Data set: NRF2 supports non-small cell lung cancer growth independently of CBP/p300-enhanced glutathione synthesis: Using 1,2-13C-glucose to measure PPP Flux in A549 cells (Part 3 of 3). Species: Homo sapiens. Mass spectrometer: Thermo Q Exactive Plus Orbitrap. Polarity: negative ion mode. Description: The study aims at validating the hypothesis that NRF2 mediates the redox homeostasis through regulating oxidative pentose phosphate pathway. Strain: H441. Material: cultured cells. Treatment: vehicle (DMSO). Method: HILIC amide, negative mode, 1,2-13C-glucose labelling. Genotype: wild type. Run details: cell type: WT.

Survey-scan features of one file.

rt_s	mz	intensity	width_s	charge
8	121.028	1.1e6	1	-
8	96.008	5.3e5	6	-
8	86.024	5.1e5	9	-
8	72.008	4.5e5	9	-
8	115.920	3.8e5	1	-
9	117.928	7.6e5	4	-
9	95.024	5.8e5	13	-
9	73.028	9.4e5	1	-
9	61.017	4.7e6	1	-
9	98.024	2.6e6	2	1
9	127.000	9.3e5	4	-
9	257.939	8.9e5	2	-
9	156.990	5.5e5	115	-
9	97.040	3.7e5	6	-
9	112.998	3.5e5	7	-
9	132.867	3.3e5	3	-
9	167.877	3.1e5	4	-
9	259.936	3.0e5	2	-
9	337.906	1.1e6	3	-
9	194.905	9.5e5	41	-
9	83.024	4.6e5	17	-
9	112.014	3.3e5	5	-
10	61.017	5.0e6	1	-
10	73.028	1.1e6	1	-
10	87.044	8.1e5	14	-
10	119.016	7.1e5	2	-
10	339.904	4.7e5	4	-
10	99.019	3.4e5	17	-
10	112.039	3.1e5	8	-
10	101.060	9.6e5	13	1
10	115.075	9.3e5	3	-
10	179.037	3.2e5	98	-
10	115.003	3.1e5	23	-
11	98.024	2.0e6	2	-
11	121.028	5.1e5	2	-
11	115.039	5.2e5	6	-
12	65.013	1.0e6	3	-
12	69.008	5.1e5	15	-
12	73.028	1.0e6	2	-
12	115.075	8.6e5	25	1
12	129.091	7.6e5	11	-
12	113.034	3.3e5	49	-
12	127.001	7.9e5	2	-
13	249.100	3.3e5	7	-
14	160.911	1.9e6	39	-
14	73.028	1.0e6	2	-
14	134.046	2.9e6	52	-
14	65.013	1.2e6	2	-
14	165.019	7.5e5	48	-
14	117.928	4.9e5	8	1
15	65.013	1.8e6	1	-
16	141.016	4.9e6	3	-
16	119.016	8.7e5	13	-
16	119.034	4.1e5	10	-
16	248.846	3.4e5	8	-
16	65.013	1.9e6	2	-
16	401.078	9.5e5	44	-
16	143.107	6.4e5	62	-
18	116.933	4.7e5	5	-
20	65.013	2.3e6	4	-
20	129.091	6.2e5	1	-
20	249.100	3.3e5	8	-
22	208.934	6.1e5	40	-
22	98.024	9.4e5	2	-
22	73.028	7.7e5	2	-
22	129.091	6.3e5	14	-
23	65.013	3.1e6	2	1
24	101.060	6.0e5	26	-
24	73.028	6.8e5	2	-
24	127.001	8.3e5	2	-
24	248.846	3.5e5	6	-
25	116.933	3.9e5	7	-
25	98.024	9.5e5	2	-
25	117.928	5.2e5	31	-
26	119.034	3.8e5	11	-
26	127.000	9.6e5	3	-
27	98.024	8.7e5	1	-
27	65.013	1.9e6	3	-
27	249.100	3.4e5	6	-
28	98.024	9.1e5	8	-
29	158.911	2.1e6	41	1
30	248.963	4.7e5	48	-
30	248.847	3.5e5	11	-
31	61.017	5.0e6	1	-
32	127.000	1.0e6	4	-
32	116.933	3.7e5	14	-
32	155.001	1.9e6	115	-
32	249.103	3.2e5	3	-
35	232.925	3.9e5	49	-
36	115.003	3.1e5	24	-
36	127.000	9.8e5	5	-
37	98.024	7.4e5	11	-
38	248.984	4.9e5	41	-
38	129.091	5.1e5	36	-
38	119.034	3.9e5	12	-
38	249.100	3.6e5	7	-
39	119.016	8.1e5	6	-
39	61.017	5.0e6	2	-
40	172.957	8.6e5	56	-
40	127.000	1.0e6	3	-
41	305.082	7.5e5	3	1
42	248.845	3.6e5	6	-
43	119.034	3.5e5	3	-
44	121.028	6.1e5	33	-
44	248.987	5.0e5	49	-
44	73.028	7.2e5	12	-
44	213.055	6.1e5	3	1
44	119.946	5.3e5	40	-
45	127.001	8.5e5	2	-
45	249.099	3.4e5	4	-
46	65.013	2.1e6	3	-
47	248.846	3.1e5	8	-
48	127.000	9.5e5	2	-
48	347.044	4.5e5	38	-
48	98.024	5.9e5	1	-
49	160.911	1.6e6	1	-
49	90.009	4.9e5	3	-
49	98.948	9.9e5	2	-
50	570.261	7.1e5	3	1
50	100.945	3.6e5	3	-
50	65.013	2.0e6	7	-
51	93.008	1.2e6	1	-
51	265.148	7.7e5	3	1
51	94.003	5.7e5	3	-
51	253.083	9.0e5	3	-
51	87.002	1.4e6	4	-
51	325.184	7.7e5	3	1
51	311.169	8.7e5	3	1
52	135.970	1.0e6	44	-
52	297.153	5.3e5	3	1
52	117.928	4.4e5	7	-
52	61.017	4.7e6	2	-
52	212.979	2.4e6	122	1
52	93.008	2.2e6	3	1
52	86.006	3.3e5	4	-
53	209.085	3.4e5	3	-
53	172.991	6.3e5	4	-
53	135.970	3.2e6	2	-
53	107.024	3.1e5	4	-
53	182.009	3.4e5	3	-
53	249.100	3.1e5	7	-
54	135.970	3.6e6	2	1
54	66.009	5.2e5	3	-
54	251.096	4.4e5	4	1
55	209.004	3.1e5	6	-
55	65.013	1.8e6	2	-
55	92.995	5.0e5	4	-
55	318.905	3.3e5	3	-
56	144.991	4.8e5	4	-
56	126.904	3.2e5	1	-
56	123.901	2.9e6	1	-
56	146.907	2.6e6	3	-
56	148.906	1.2e6	2	-
57	237.839	6.0e5	5	-
57	281.249	4.4e5	13	-
57	119.034	3.8e5	23	-
57	283.264	4.9e6	7	1
57	223.020	3.1e5	6	-
57	141.016	5.1e6	4	-
57	123.901	3.9e6	2	-
57	105.954	7.3e5	6	-
57	235.841	6.6e5	3	-
57	89.940	6.2e5	10	-
57	68.994	5.1e5	3	-
57	269.131	4.2e5	3	1
57	214.832	3.4e6	5	-
57	126.904	1.6e6	3	-
57	149.944	1.4e6	7	-
57	216.830	1.3e6	5	-
57	119.016	8.3e5	15	-
57	125.096	5.3e5	3	-
57	269.249	3.9e5	41	1
57	338.910	3.2e5	7	-
58	303.766	1.5e6	3	-
58	212.834	3.1e6	5	-
58	103.955	1.5e6	6	-
58	301.768	1.0e6	3	-
58	305.764	9.1e5	3	-
58	158.060	8.7e5	3	-
58	206.870	7.4e5	4	-
58	437.803	7.2e5	7	-
58	204.872	6.9e5	5	-
58	240.875	4.7e5	6	-
58	403.662	4.3e5	3	1
58	214.144	3.9e5	3	-
58	316.726	3.1e5	3	-
58	147.946	2.8e6	6	1
58	146.965	2.5e6	2	-
58	312.731	1.0e6	3	1
58	127.896	5.7e5	24	-
58	217.836	5.4e5	4	-
58	374.245	5.3e5	3	1
58	395.701	3.6e5	3	-
58	401.664	3.5e5	3	-
58	91.938	3.3e5	10	-
58	207.865	4.6e6	5	1
58	294.800	4.4e6	4	1
58	292.802	3.1e6	5	1
58	215.837	1.3e6	4	-
58	224.027	1.2e6	2	1
58	304.770	8.2e5	3	-
58	306.769	7.4e5	3	-
58	435.805	6.0e5	5	-
58	148.906	5.4e5	2	-
58	310.733	5.1e5	3	-
58	381.735	4.7e5	3	-
58	327.810	4.6e5	4	-
58	392.699	4.0e5	3	-
58	221.800	3.2e5	5	-
58	298.796	3.1e5	5	-
59	240.058	2.5e6	2	1
59	428.837	1.3e6	6	-
59	323.190	1.1e6	2	1
59	309.205	1.1e6	3	1
59	383.733	6.2e5	4	-
59	241.217	4.8e5	6	1
59	295.189	4.6e5	2	-
59	115.932	3.3e5	6	-
59	236.879	2.6e6	5	-
59	385.731	5.3e5	4	-
59	223.798	4.9e5	5	-
59	213.186	4.8e5	5	-
59	179.055	4.0e5	97	-
59	439.800	3.7e5	5	-
59	325.812	3.6e5	5	-
59	202.108	3.5e5	4	-
59	119.016	8.1e5	17	-
59	119.975	6.2e5	2	-
59	96.008	5.1e5	5	-
59	255.087	5.1e5	4	-
59	213.113	5.0e5	5	-
59	180.871	4.2e5	5	-
59	247.844	3.3e5	5	-
59	339.904	4.3e6	12	1
59	65.013	2.0e6	5	-
59	91.029	1.7e6	3	-
59	426.839	1.4e6	6	-
59	178.873	4.4e5	6	-
60	199.170	1.1e6	3	1
60	198.113	6.7e5	2	-
60	207.012	4.6e5	3	-
60	430.835	3.8e5	6	-
60	148.906	6.5e5	3	-
60	121.040	4.3e5	3	-
60	138.029	3.2e5	2	-
61	68.013	1.5e6	1	-
61	185.154	4.2e5	56	1
61	107.024	6.0e5	4	-
61	165.040	4.5e6	2	1
61	225.062	9.2e5	3	-
61	128.996	4.5e5	4	-
62	159.065	3.0e6	5	1
62	116.928	2.9e6	7	-
62	65.013	1.6e6	2	-
62	199.007	1.3e6	4	1
62	137.023	5.4e5	4	-
62	166.040	4.5e5	3	-
62	127.000	1.3e6	13	-
62	121.028	8.3e5	5	-
62	171.138	4.9e5	75	-
62	401.078	4.0e5	7	1
62	370.916	3.4e5	8	-
62	141.029	3.4e5	4	-
62	355.260	3.4e5	4	1
63	109.040	1.5e6	2	1
63	447.135	1.3e6	3	1
63	391.237	8.6e5	3	1
63	323.234	5.8e5	4	1
63	189.950	5.4e5	4	-
63	106.040	3.8e5	3	-
63	167.931	3.7e5	6	-
63	415.282	2.6e6	3	1
63	418.256	2.4e6	3	1
63	153.981	9.3e5	2	-
63	221.129	5.5e5	4	-
63	169.061	3.6e5	2	-
63	241.181	3.1e5	3	-
63	293.176	1.4e6	3	1
63	187.952	1.2e6	4	-
63	242.150	1.0e6	2	1
63	85.003	4.8e5	4	-
64	99.019	2.3e6	4	-
64	200.049	9.0e5	2	1
64	171.011	8.8e5	4	1
64	95.024	7.7e5	4	-
64	228.045	5.0e5	2	-
64	82.953	3.0e6	4	-
64	157.123	3.7e6	3	1
64	174.022	1.3e6	4	1
64	116.928	2.9e6	2	-
64	84.950	1.2e6	4	-
64	96.959	9.5e5	4	-
64	84.008	7.3e5	3	-
64	180.033	3.8e5	3	-
65	123.901	2.8e6	5	-
65	115.003	1.0e6	5	-
65	586.408	3.6e5	3	1
65	127.050	3.1e5	3	-
65	141.016	4.8e6	4	-
65	116.928	2.5e6	1	-
66	65.013	2.5e6	8	-
66	589.382	1.1e6	3	1
66	143.070	4.5e5	7	-
66	461.262	4.4e5	2	1
66	301.202	3.6e5	2	-
66	204.981	2.7e6	4	1
66	97.040	2.6e6	2	1
66	213.149	4.6e5	3	1
66	383.255	4.3e5	2	-
67	289.959	4.9e5	3	-
67	231.943	4.9e5	2	-
67	209.949	4.0e5	2	-
67	170.118	2.4e6	3	1
67	134.894	1.3e6	3	-
67	128.941	3.8e5	4	-
67	115.003	3.3e6	4	1
67	110.975	1.3e6	4	-
67	453.228	3.6e5	3	-
68	71.013	6.7e5	4	-
68	291.041	5.0e5	5	1
68	248.894	3.1e5	2	-
68	161.913	1.9e6	3	-
68	353.049	1.8e6	3	1
68	319.126	1.4e6	2	1
68	256.130	8.2e5	2	1
68	182.045	6.0e5	3	1
68	136.891	4.4e5	3	-
68	287.187	3.4e5	2	1
68	200.129	3.3e5	3	-
68	129.018	8.2e5	5	1
68	69.008	6.4e5	4	-
68	157.941	4.2e5	4	-
68	560.876	7.8e5	9	-
68	305.136	3.2e5	1	-
68	403.283	3.1e5	2	1
68	474.257	3.1e5	3	-
69	213.124	4.2e6	2	1
69	406.257	6.4e5	2	1
69	276.120	5.1e5	2	-
69	196.062	4.9e5	3	-
69	239.033	3.2e5	2	-
69	390.225	4.8e6	3	1
69	387.250	1.2e6	5	1
69	199.133	4.5e5	3	-
69	431.251	3.7e5	2	-
69	562.874	3.7e5	8	-
70	141.016	3.9e6	2	-
70	427.245	5.0e5	4	1
70	557.356	3.9e5	2	-
70	63.931	3.2e5	2	-
70	335.158	3.1e5	2	-
70	150.920	3.1e5	5	-
70	123.046	1.5e6	2	1
70	408.235	6.5e5	2	1
70	572.392	6.0e5	2	1
70	722.514	3.1e5	2	1
70	130.058	3.9e6	3	1
70	256.119	3.2e6	4	1
70	273.171	4.0e5	2	-
70	471.308	3.7e5	3	1
70	818.593	6.1e5	3	1
70	490.252	5.7e5	2	1
70	217.988	3.7e5	3	-
71	68.013	3.5e6	2	-
71	447.282	1.0e6	2	1
71	790.562	4.7e5	2	1
71	447.246	3.1e6	2	1
71	376.209	5.3e5	2	-
71	577.383	5.3e5	2	1
71	148.906	3.3e5	1	-
71	168.102	8.3e5	2	-
71	95.951	6.2e5	2	-
71	112.954	4.1e5	2	-
72	68.013	4.5e6	2	1
72	561.351	1.2e6	2	1
72	418.220	7.0e5	2	1
72	764.546	4.8e5	2	1
72	332.147	4.0e5	2	-
72	263.046	3.2e5	3	-
72	267.091	6.3e5	5	1
72	462.246	3.4e5	2	-
72	148.906	4.7e5	3	-
72	348.122	3.8e5	2	-
73	65.013	1.8e6	1	-
73	285.126	1.8e6	2	1
73	171.102	1.0e6	4	1
73	185.118	7.4e5	2	-
73	237.062	4.3e5	2	-
73	433.267	2.5e6	2	1
73	183.066	5.3e5	2	-
73	506.286	5.0e5	3	1
73	434.251	3.5e5	2	-
73	201.149	3.5e5	2	-
73	115.075	1.3e6	2	1
73	463.277	8.5e5	2	1
73	94.994	7.6e5	1	-
73	134.894	7.1e5	3	-
73	265.075	6.0e5	5	-
73	430.292	4.8e5	3	1
73	133.991	3.5e5	7	-
